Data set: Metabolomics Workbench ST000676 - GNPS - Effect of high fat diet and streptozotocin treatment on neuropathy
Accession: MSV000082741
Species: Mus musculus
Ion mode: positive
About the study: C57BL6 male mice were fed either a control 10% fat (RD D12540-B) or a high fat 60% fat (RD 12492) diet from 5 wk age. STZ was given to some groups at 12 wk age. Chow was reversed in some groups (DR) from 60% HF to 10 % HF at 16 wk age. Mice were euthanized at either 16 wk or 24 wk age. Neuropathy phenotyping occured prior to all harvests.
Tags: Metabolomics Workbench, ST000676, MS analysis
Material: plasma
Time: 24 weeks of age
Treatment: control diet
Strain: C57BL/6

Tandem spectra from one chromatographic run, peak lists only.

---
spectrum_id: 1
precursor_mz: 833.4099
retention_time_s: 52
mz: [419.1839, 435.1556, 437.1924, 773.4015]
intensity: [100, 1, 20, 2]

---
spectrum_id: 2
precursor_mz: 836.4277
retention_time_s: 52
mz: [119.0867, 287.1502, 288.1503, 349.0951, 405.1596, 415.2115, 419.1844, 420.1900, 421.1521, 421.2179, 422.2218, 432.2367, 437.1948, 438.1980, 836.4187]
intensity: [1, 2, 1, 2, 10, 11, 1, 3, 1, 84, 88, 4, 28, 34, 100]

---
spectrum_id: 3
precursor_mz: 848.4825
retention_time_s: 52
mz: [119.0850, 120.0885, 135.0799, 136.0833, 281.1383, 282.1422, 283.1441, 295.1193, 296.1201, 398.2054, 415.2123, 416.2165, 417.2196, 432.2386, 433.2430, 434.2457, 641.2876]
intensity: [12, 5, 3, 1, 6, 4, 2, 1, 1, 1, 70, 100, 66, 19, 30, 20, 1]

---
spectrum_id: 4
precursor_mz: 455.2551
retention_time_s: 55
mz: [59.0627, 455.2550]
intensity: [37, 100]

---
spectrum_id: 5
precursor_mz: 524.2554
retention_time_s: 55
mz: [175.0160, 331.1305, 339.0417, 377.0938, 387.1945, 395.1049, 433.1560, 451.1669, 507.2304, 524.2603]
intensity: [1, 10, 1, 4, 8, 17, 7, 100, 8, 20]

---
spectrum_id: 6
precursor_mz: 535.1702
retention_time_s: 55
mz: [139.1245, 437.1991, 453.1649, 475.1506, 535.1669]
intensity: [2, 9, 100, 14, 42]

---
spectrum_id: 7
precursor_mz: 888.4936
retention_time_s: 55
mz: [111.0431, 119.0858, 177.1282, 261.1112, 263.1278, 305.1790, 319.1611, 323.1868, 397.2015, 415.2111, 432.2375, 439.2498, 456.2791, 457.2565, 473.2668, 474.1337, 474.2827, 888.4881]
intensity: [2, 13, 2, 26, 30, 3, 1, 3, 11, 8, 4, 91, 7, 14, 11, 2, 100, 54]

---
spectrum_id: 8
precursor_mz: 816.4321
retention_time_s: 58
mz: [119.0852, 133.0649, 135.0782, 235.1342, 251.1299, 281.1408, 385.2034, 397.2102, 402.2270, 415.2122, 419.1840, 420.1854, 432.2413, 453.1695, 474.2971, 692.2603, 756.2222, 816.4351]
intensity: [8, 11, 2, 4, 63, 11, 55, 3, 39, 100, 10, 11, 39, 3, 6, 4, 2, 51]

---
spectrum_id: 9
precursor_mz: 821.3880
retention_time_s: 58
mz: [407.1832, 423.1620, 435.1574, 437.1938, 453.1702, 479.2341, 821.3870]
intensity: [96, 3, 1, 100, 15, 1, 62]

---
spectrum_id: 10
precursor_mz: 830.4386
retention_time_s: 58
mz: [119.0855, 263.1346, 264.1404, 281.1469, 343.1264, 373.3120, 397.2026, 398.2054, 399.1960, 414.2328, 415.2125, 416.2250, 417.2178, 432.2366, 433.2297, 434.2448, 437.1964, 830.4301]
intensity: [15, 6, 3, 4, 5, 5, 13, 17, 65, 6, 100, 58, 5, 32, 5, 5, 3, 71]

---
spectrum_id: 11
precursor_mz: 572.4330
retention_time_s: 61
mz: [89.0581, 116.1018, 116.1448, 133.0835, 177.1158, 221.1472, 273.2480, 279.1617, 371.2301, 415.2565, 438.1935, 490.2969, 512.1239, 513.1858, 513.2748, 555.3978, 555.4241, 572.4407]
intensity: [2, 1, 1, 4, 3, 2, 4, 1, 3, 12, 2, 3, 1, 3, 2, 4, 11, 100]

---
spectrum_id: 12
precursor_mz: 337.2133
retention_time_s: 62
mz: [59.0627, 105.0687, 119.0839, 129.0708, 133.0645, 144.0924, 145.0991, 157.0982, 159.1158, 187.1124, 214.9548, 216.9480, 256.9508, 277.1472, 279.0888, 295.1550, 319.2713, 337.2130]
intensity: [52, 2, 2, 1, 13, 2, 1, 2, 4, 6, 1, 1, 1, 10, 3, 1, 2, 100]
